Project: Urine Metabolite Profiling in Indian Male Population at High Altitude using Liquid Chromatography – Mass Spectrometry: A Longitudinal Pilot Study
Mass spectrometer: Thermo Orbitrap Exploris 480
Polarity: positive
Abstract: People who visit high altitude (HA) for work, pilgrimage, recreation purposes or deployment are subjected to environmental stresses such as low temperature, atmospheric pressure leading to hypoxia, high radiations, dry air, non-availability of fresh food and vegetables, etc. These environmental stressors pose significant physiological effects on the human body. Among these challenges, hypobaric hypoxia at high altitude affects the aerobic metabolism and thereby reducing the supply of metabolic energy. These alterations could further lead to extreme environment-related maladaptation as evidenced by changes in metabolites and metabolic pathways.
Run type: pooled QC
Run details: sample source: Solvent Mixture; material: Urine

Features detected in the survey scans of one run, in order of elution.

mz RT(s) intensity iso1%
165.139 257 3.2e6 -
220.155 257 3.0e6 -
276.181 257 2.9e6 -
192.102 257 2.8e6 -
209.129 257 2.7e6 -
277.155 257 2.2e6 -
334.187 258 1.9e7 17
148.112 258 1.5e7 14
259.202 258 1.0e7 15
219.113 258 1.0e7 -
316.176 258 7.8e6 -
312.102 258 7.4e6 -
356.135 258 5.7e6 -
328.187 258 4.7e6 -
176.107 258 4.5e6 -
196.097 258 4.2e6 -
459.108 258 3.9e6 -
153.055 258 2.8e6 -
396.187 258 2.5e6 -
126.055 258 2.5e6 -
158.097 258 2.2e6 -
288.181 258 2.1e6 -
275.124 258 2.1e6 -
181.086 258 2.0e6 -
287.161 259 8.1e6 -
486.257 259 7.8e6 -
633.802 259 4.2e6 69
311.124 259 2.0e6 -
183.113 259 2.0e6 -
626.284 260 1.4e7 58
114.091 260 5.7e6 -
465.162 260 2.6e6 -
442.208 260 2.5e6 34
304.176 261 1.6e7 16
174.113 261 1.1e7 -
100.076 261 1.1e7 -
332.171 261 1.0e7 15
160.097 261 8.7e6 7
127.039 261 5.5e6 -
171.065 261 3.7e6 -
